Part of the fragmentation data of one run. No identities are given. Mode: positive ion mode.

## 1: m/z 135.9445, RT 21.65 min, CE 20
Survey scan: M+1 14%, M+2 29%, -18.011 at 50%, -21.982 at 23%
m/z 41.1317  1000; 46.1444  1000; 67.9970  1000

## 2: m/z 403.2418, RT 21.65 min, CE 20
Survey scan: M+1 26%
m/z 55.9338  667; 57.0617  143; 146.9734  635; 188.2288  683; 197.8717  365; 240.0776  508; 247.2241  143; 255.0981  1000; 269.8723  349; 333.0075  143; 403.2424  508

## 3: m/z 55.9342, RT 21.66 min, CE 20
m/z 55.9340  1000

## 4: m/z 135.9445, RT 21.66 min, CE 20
m/z 88.1383  1000

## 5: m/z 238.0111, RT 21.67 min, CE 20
m/z 45.0355  333; 56.9432  284; 57.0141  99; 61.0626  291; 72.9373  1000; 88.9799  270; 115.9606  234; 116.9632  213; 159.0337  170; 175.9171  64; 177.0423  298; 177.9916  489; 187.8042  64

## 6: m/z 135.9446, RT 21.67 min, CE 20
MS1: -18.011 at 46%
m/z 41.8281  310; 55.9338  1000

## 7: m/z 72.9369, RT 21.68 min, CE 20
m/z 40.0403  34; 40.2055  34; 53.2190  34; 55.9343  1000; 72.9365  413

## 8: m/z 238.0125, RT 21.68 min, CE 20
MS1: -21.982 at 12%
m/z 45.0331  1000; 55.9342  989; 60.0051  295; 133.0845  379; 140.9319  274; 164.9857  368; 191.1053  305; 231.7566  95

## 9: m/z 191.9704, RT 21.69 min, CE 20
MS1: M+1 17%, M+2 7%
m/z 150.9691  1000; 164.9835  286

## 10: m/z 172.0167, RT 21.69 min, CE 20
m/z 41.3861  65; 47.5559  65; 55.9351  1000; 56.9646  374; 137.5800  65

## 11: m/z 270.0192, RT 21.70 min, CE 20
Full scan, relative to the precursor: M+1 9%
m/z 57.0393  517; 63.0226  150; 104.1169  150; 131.9727  533; 134.9196  1000; 149.9358  667; 150.9137  233; 150.9332  350; 151.9204  283; 152.9336  833; 172.0714  150; 177.0050  883; 183.9124  517; 197.0233  800; 212.9005  700; 230.0966  150; 231.1301  150

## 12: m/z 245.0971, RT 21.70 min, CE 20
m/z 41.0389  949; 43.0540  1000; 55.2304  153; 55.9361  813; 71.0848  881; 72.9376  559; 85.1020  729; 134.8946  356; 216.6822  153

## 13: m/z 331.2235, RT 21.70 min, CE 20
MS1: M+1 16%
m/z 57.0689  570; 72.9357  430; 100.0379  390; 109.1016  480; 129.9730  450; 132.9032  460; 145.9645  310; 160.9090  420; 168.9497  330; 177.9907  310; 239.2307  280; 241.9510  620; 244.9779  410; 331.2211  1000

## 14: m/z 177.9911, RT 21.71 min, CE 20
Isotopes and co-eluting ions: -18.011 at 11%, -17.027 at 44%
m/z 55.9343  1000; 56.9425  231; 75.9518  83; 80.1392  83

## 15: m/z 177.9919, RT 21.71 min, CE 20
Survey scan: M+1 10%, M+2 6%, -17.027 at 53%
m/z 56.9664  1000; 86.6807  192; 102.8506  192; 120.6339  192; 146.9710  426

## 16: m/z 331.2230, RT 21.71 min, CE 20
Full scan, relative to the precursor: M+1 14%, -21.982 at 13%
m/z 57.0694  1000; 57.0831  281; 70.9578  354; 72.9371  365; 110.9516  302; 113.9765  344; 116.9632  396; 130.9780  333; 133.9046  500; 149.9262  396; 149.9910  406; 150.9107  583; 154.8869  562; 160.9103  344; 168.9255  479; 174.0313  312; 210.9827  323; 211.9576  156; 237.9170  594; 238.0097  115; 246.9896  583; 253.7988  385; 269.9944  219; 331.2219  448

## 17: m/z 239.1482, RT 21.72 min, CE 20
m/z 44.7185  33; 45.0337  1000; 45.0404  138; 55.0181  138; 55.0541  186; 55.9332  171; 60.1014  33; 89.0595  123; 90.9460  104; 146.9748  230; 178.9720  97

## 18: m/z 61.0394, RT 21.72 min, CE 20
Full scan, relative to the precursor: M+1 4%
m/z 43.9837  1000

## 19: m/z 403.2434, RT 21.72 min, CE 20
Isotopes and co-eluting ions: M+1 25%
m/z 69.0336  493; 186.8894  218; 192.8711  296; 199.8752  451; 283.7967  239; 302.0379  225; 312.8766  218; 325.3141  63; 403.2449  1000

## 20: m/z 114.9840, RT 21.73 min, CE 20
m/z 49.8104  132; 55.9340  1000; 56.9410  735; 56.9653  809

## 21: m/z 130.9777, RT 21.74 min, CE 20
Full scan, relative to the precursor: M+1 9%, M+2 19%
m/z 56.9646  1000

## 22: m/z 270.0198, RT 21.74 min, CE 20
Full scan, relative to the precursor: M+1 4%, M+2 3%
m/z 45.0344  1000; 55.9348  471; 125.0454  200; 166.9526  343; 168.9481  586; 191.9821  686; 211.1335  571; 242.2464  171

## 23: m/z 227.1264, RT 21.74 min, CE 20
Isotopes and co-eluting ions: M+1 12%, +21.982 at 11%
m/z 55.0649  875; 82.1225  188; 109.7003  188; 159.1156  854; 169.0436  1000; 205.4443  188

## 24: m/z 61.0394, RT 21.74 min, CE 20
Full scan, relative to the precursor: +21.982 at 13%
m/z 43.9543  1000

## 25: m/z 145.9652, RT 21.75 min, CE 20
m/z 55.9332  1000; 118.9412  532

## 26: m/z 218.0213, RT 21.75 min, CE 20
m/z 43.0178  80; 55.9344  316; 56.8273  30; 56.9421  1000; 56.9635  82; 58.9943  90; 70.9575  525; 71.9290  88; 72.9349  69; 73.0822  62; 90.9476  142; 100.9326  112; 100.9434  69; 100.9690  77; 114.9855  45; 117.9343  140; 118.9427  112; 142.9969  73; 146.9751  69; 153.9530  86; 157.0154  101; 158.9711  73; 160.9625  110; 162.0328  84; 176.9847  209; 205.9335  86

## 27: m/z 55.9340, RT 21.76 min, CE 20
m/z 42.8179  14; 50.6056  14; 55.9339  1000

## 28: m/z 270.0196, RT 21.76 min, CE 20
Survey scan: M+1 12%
m/z 46.0369  530; 97.1032  273; 131.0628  258; 132.9027  212; 165.9010  1000; 172.9198  167; 177.0028  591; 219.2067  136

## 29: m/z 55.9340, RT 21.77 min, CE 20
m/z 55.9340  1000

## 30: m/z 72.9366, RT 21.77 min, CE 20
m/z 55.9340  1000

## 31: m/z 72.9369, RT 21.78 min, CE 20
m/z 55.9342  1000; 56.0139  79; 66.9410  38; 72.9355  267

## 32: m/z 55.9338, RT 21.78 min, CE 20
m/z 55.9344  1000

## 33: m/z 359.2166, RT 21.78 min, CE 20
m/z 118.1609  153; 149.9066  1000; 166.9228  491; 201.8649  491; 203.7831  288; 220.0133  508; 264.8154  153; 272.8349  712; 345.0926  153; 359.2185  695

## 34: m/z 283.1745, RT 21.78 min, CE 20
m/z 45.0342  1000; 57.0695  82; 64.7196  57; 67.0541  245; 89.0717  182; 99.1138  57; 132.6257  57; 156.9125  57; 164.9817  120; 165.0905  57; 206.9382  107; 240.2312  145

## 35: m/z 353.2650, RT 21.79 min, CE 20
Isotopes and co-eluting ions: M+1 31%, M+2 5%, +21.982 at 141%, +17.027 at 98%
m/z 43.0550  1000; 45.0335  643; 53.9389  750; 71.0845  482; 159.8539  303; 172.8615  732; 173.8738  732; 177.1131  804; 177.8653  964; 254.8894  875; 259.9776  339; 261.8663  464; 263.0158  536; 275.7810  696; 281.9684  679; 291.8815  375; 313.0242  518; 353.2660  786

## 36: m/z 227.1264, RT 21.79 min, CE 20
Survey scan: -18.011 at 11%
m/z 44.0495  1000; 72.9387  473; 132.9066  527; 181.9205  473

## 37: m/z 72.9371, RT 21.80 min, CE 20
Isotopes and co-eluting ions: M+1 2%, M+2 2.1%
m/z 49.7062  22; 55.9343  1000; 72.9363  153

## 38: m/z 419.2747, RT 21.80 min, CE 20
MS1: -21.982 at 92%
m/z 57.0686  373; 73.8867  45; 99.0309  45; 109.1298  45; 149.9723  209; 161.9175  124; 202.9289  45; 206.7914  45; 281.8395  85; 284.2665  119; 301.3449  45; 301.9201  219; 330.8058  154; 339.9376  95; 360.2209  139; 392.8698  174; 419.2791  1000

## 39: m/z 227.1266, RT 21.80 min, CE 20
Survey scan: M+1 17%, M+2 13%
m/z 43.0560  651; 45.0334  1000; 124.1147  85; 146.9308  623; 150.8395  94

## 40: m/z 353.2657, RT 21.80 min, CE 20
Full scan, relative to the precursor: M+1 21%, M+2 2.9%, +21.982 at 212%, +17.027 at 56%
m/z 43.0535  948; 55.9429  862; 159.8732  811; 165.0890  621; 179.0244  638; 200.8611  448; 219.0209  759; 260.9266  396; 302.1504  155; 304.7987  569; 311.8433  586; 353.2661  1000

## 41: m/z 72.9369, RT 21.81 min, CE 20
m/z 55.9340  1000; 56.9353  56; 72.9367  262

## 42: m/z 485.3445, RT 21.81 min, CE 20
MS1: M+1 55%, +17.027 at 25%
m/z 43.0195  560; 44.0140  690; 45.0328  1000; 58.9253  107; 71.0863  988; 209.1165  417; 246.8456  345; 271.1506  250; 304.2218  310; 361.9418  107; 388.9234  310; 485.3510  488

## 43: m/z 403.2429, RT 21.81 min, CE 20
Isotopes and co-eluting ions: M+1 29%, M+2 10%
m/z 129.0531  852; 186.8858  704; 229.8826  593; 235.1811  167; 311.0316  722; 321.8510  556; 327.8036  222; 330.7593  907; 403.2456  1000

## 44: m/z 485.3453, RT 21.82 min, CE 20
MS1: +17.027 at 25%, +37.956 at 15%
m/z 43.0547  660; 45.0335  1000; 46.0313  96; 96.9940  96; 148.0824  468; 209.1172  394; 259.8824  383; 280.1977  234; 303.0800  96; 312.8882  96; 336.1751  404; 359.2038  681; 371.3344  564; 377.9999  330; 386.3701  500; 407.9102  287; 446.7933  223

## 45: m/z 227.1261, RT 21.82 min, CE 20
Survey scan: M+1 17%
m/z 69.0328  1000; 106.9407  868; 122.6447  170

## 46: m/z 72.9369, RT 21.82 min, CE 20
m/z 43.9504  23; 54.9377  26; 55.9341  1000; 72.9372  345

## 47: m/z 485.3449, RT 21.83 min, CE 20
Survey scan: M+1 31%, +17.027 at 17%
m/z 43.0177  1000; 177.1132  477; 263.8830  314; 271.1551  419; 291.2298  116; 297.7922  233; 298.8295  233; 304.8250  384; 315.1717  500; 334.8372  430; 346.8934  488; 359.2074  337; 360.2030  558; 364.8536  209

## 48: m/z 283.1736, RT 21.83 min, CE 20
m/z 41.0419  142; 45.0334  1000; 46.0646  202; 55.0541  375; 55.8336  34; 57.0682  67; 67.0543  67; 81.0694  266; 86.0592  97; 138.0782  34; 142.1567  183; 158.4757  34; 164.9841  146; 191.1837  56; 242.0055  191; 268.9132  34

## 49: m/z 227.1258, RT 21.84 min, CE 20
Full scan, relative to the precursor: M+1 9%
m/z 51.7208  1000; 80.7764  1000; 122.1839  1000; 163.1796  1000

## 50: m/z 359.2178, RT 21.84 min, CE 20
m/z 55.9323  655; 61.0389  310; 71.9772  293; 110.1353  155; 128.8697  724; 165.1693  155; 171.8595  1000; 188.8786  724; 204.8500  931; 237.9518  689; 239.1945  155; 250.9393  586; 251.9030  207; 280.8896  845; 294.9409  965; 310.8390  776; 332.1934  155; 359.2225  604

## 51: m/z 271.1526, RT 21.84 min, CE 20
m/z 43.0538  787; 45.0342  885; 91.9019  672; 132.9682  738; 160.9067  328; 167.9025  279; 170.9948  148; 183.9092  524; 254.2497  1000; 257.0131  279

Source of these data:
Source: Homo sapiens
Acquired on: Bruker TIMS tof MS
Run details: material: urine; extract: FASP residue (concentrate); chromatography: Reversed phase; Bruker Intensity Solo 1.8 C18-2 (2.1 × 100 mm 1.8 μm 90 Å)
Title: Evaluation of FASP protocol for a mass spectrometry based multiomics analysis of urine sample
